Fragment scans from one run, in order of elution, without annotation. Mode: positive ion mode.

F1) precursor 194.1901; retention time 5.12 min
strong (>30%): 194.1902
medium (5-30%): 192.1748

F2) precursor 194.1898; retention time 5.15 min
strong (>30%): 194.1902 192.1746

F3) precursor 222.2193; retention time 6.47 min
strong (>30%): 220.2061
medium (5-30%): 222.2214

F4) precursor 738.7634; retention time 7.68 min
strong (>30%): 380.8763 382.8745 378.8789
medium (5-30%): 278.9688 276.9701 381.8802 398.8859
weak (<5%): 379.8821 383.8786 400.8855 396.8888

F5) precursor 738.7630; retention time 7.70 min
strong (>30%): 380.8763 382.8750 378.8782
medium (5-30%): 276.9700 398.8877 278.9681 381.8802
weak (<5%): 379.8811 396.8893 383.8782 400.8856

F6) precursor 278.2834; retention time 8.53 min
strong (>30%): 278.2834
medium (5-30%): 84.0807

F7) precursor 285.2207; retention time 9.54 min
strong (>30%): 270.2798 285.2217 252.2685 267.2119

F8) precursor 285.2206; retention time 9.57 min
strong (>30%): 270.2792 252.2686 285.2208
medium (5-30%): 267.2101

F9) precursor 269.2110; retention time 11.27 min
strong (>30%): 254.2841 269.2109
medium (5-30%): 252.2685
weak (<5%): 83.0862

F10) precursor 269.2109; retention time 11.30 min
strong (>30%): 254.2845
medium (5-30%): 269.2115 252.2690

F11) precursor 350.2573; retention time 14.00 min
strong (>30%): 313.2715 350.2555 239.2360 314.2748
medium (5-30%): 331.2831 335.2922

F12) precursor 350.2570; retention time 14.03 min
strong (>30%): 313.2711 239.2351 350.2556
medium (5-30%): 331.2847 95.0851

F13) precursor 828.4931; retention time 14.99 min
strong (>30%): 828.4931 184.0725
medium (5-30%): 826.6260
weak (<5%): 196.0724

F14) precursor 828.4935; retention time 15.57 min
strong (>30%): 184.0725 828.4931
medium (5-30%): 185.0755 196.0728 826.6226
weak (<5%): 824.6158 825.6159 124.9996

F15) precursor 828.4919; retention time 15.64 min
strong (>30%): 184.0723 828.4918
medium (5-30%): 826.6279 185.0761
weak (<5%): 824.6172 196.0731 825.6171

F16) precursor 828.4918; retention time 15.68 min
strong (>30%): 184.0724 828.4936
medium (5-30%): 185.0755 826.6288 196.0719
weak (<5%): 824.6138

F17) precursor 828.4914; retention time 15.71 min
strong (>30%): 184.0724 828.4935
medium (5-30%): 826.6302 185.0755
weak (<5%): 824.6153 825.6155

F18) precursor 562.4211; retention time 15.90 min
strong (>30%): 562.4230 547.2693
medium (5-30%): 504.2491 476.2558 515.2434 477.2628 537.2852 536.2408 503.2427 461.2317 505.2572 477.2284 76.0761 550.2584 478.2368 533.2534 463.2126 460.2245 448.1888 449.1964
weak (<5%): 476.2200 487.2491 156.0415 546.4279

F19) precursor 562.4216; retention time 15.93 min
strong (>30%): 562.4216
medium (5-30%): 547.2697 503.2440 477.2621 504.2494 476.2560
weak (<5%): 515.2426 76.0753 505.2552 536.2416 390.4080 156.0409 477.2281 537.2864 463.2122 546.4266 478.2330 421.3655 533.2504

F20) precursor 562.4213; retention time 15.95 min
strong (>30%): 562.4214
medium (5-30%): 476.2573 503.2431 504.2503 477.2629 547.2689
weak (<5%): 76.0751 390.4087 156.0416 537.2869 515.2428 536.2415 477.2283 505.2551 212.0673

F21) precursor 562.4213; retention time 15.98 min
strong (>30%): 562.4218
medium (5-30%): 390.4089 547.2720 503.2428 476.2561 504.2505
weak (<5%): 76.0754 156.0411 477.2625 536.2394

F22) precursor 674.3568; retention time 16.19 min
strong (>30%): 230.0780 642.3316 640.3333
medium (5-30%): 641.3370 643.3343 470.3177 468.3204 231.0815 674.3593
weak (<5%): 388.3930 672.3592 212.0675 471.3195

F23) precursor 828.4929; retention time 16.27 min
strong (>30%): 184.0728 828.4940
medium (5-30%): 185.0758 826.6289
weak (<5%): 824.6155 825.6189

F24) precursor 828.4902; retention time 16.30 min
strong (>30%): 184.0726 828.4944
medium (5-30%): 826.6308 185.0762
weak (<5%): 824.6179 825.6207 86.0963

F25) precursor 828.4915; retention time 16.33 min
strong (>30%): 184.0726 828.4944
medium (5-30%): 185.0755 826.6298
weak (<5%): 824.6151 825.6198

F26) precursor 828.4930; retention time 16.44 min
strong (>30%): 184.0725
medium (5-30%): 828.4936 826.6284 185.0760
weak (<5%): 824.6132

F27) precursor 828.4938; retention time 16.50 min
strong (>30%): 184.0722
medium (5-30%): 828.4938 185.0760 826.6288
weak (<5%): 825.6144 824.6129

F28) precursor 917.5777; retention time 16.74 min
strong (>30%): 917.5765 551.2642 552.2698 639.2813 579.2590
medium (5-30%): 607.2537 580.2644 640.2837 184.0723 553.2736 565.2439 608.2585 503.2422 566.2457 885.5548 606.2462

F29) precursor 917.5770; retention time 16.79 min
strong (>30%): 917.5782 551.2659 552.2706 639.2811 579.2601
medium (5-30%): 553.2737 640.2854 580.2661 607.2549 585.2471 565.2454 184.0729 606.2473 521.2525 608.2572 503.2430 885.5530 586.2499

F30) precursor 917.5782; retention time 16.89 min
strong (>30%): 917.5777 551.2653 552.2708 639.2818 579.2601
medium (5-30%): 607.2532 553.2740 640.2835 580.2629 565.2438 606.2478 503.2459 608.2581 184.0722 885.5502 521.2521
weak (<5%): 830.5700

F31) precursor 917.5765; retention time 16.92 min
strong (>30%): 917.5784 551.2646 552.2704 639.2816 579.2592
medium (5-30%): 607.2549 580.2645 640.2853 553.2758 565.2423 184.0726 608.2563 503.2447 606.2469 885.5506 521.2521
weak (<5%): 566.2480 830.5688

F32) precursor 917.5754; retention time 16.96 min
strong (>30%): 917.5773 551.2643 552.2702 639.2811 579.2595
medium (5-30%): 607.2537 580.2637 553.2739 640.2849 565.2438 608.2566 184.0728 521.2510 606.2473 503.2416 566.2454
weak (<5%): 885.5563 830.5703 581.2679 886.5585

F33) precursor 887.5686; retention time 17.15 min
strong (>30%): 591.2589 887.5661 184.0725 609.2698 592.2623
medium (5-30%): 531.2378 610.2729 549.2479 559.2321 608.2629 593.2659 550.2524 532.2411 548.2420 884.7408
weak (<5%): 611.2796 560.2375

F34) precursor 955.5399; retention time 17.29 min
strong (>30%): 555.1871 955.5430 572.1895 573.1946 627.2092 556.1902 645.2198
medium (5-30%): 628.2114 574.1949 557.1888 646.2230 629.2097 647.2216 575.1957 677.2467 558.1895
weak (<5%): 513.1781 678.2486 590.2020 184.0735 595.1824

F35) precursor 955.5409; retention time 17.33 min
strong (>30%): 555.1870 955.5411 572.1896 627.2082 573.1945 556.1903 645.2188
medium (5-30%): 628.2105 574.1948 557.1883 646.2217 629.2103 647.2203 575.1970 677.2444
weak (<5%): 590.2002 558.1905 513.1772 630.2096

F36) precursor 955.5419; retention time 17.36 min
strong (>30%): 555.1870 955.5416 572.1902 627.2089 573.1951 556.1893 645.2192
medium (5-30%): 628.2108 574.1948 646.2220 557.1880 629.2101 647.2212 575.1964 677.2477 558.1898
weak (<5%): 590.2009 595.1816 513.1779 184.0725 630.2104

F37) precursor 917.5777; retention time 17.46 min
strong (>30%): 917.5771 551.2646 552.2699 639.2806
medium (5-30%): 579.2597 553.2738 607.2544 640.2838 580.2639 565.2435 830.5704 608.2588
weak (<5%): 503.2439 606.2457 184.0726 521.2526 885.5511 566.2454 641.2870 831.5729 581.2684

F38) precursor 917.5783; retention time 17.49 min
strong (>30%): 917.5778 551.2650 552.2704 639.2810
medium (5-30%): 579.2600 553.2740 607.2544 640.2840 580.2641 565.2443 830.5713 608.2571 606.2471
weak (<5%): 831.5736 503.2440 184.0731 885.5513 521.2554 641.2891 566.2473

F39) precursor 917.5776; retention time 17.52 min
strong (>30%): 551.2646 917.5776 552.2701 639.2805
medium (5-30%): 579.2596 553.2739 607.2546 640.2841 580.2644 565.2444 830.5696 606.2465 608.2574 503.2442
weak (<5%): 831.5731 885.5519 184.0723 521.2534 641.2880 581.2680

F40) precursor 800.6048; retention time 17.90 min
strong (>30%): 184.0728
medium (5-30%): 800.6056 104.1069 168.0782 798.6003 196.0724 185.0761
weak (<5%): 132.1016 86.0965

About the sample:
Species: Lamellodysidea (sponge)
Preparation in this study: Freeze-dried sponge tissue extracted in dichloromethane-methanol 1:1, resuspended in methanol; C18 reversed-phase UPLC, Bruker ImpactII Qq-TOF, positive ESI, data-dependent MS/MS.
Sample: material: frozen sponge tissue; setting: Solomon Islands; extract: dichloromethane-methanol (1:1); method: C18 reversed phase, positive ESI, Bruker ImpactII Qq-TOF
Dataset: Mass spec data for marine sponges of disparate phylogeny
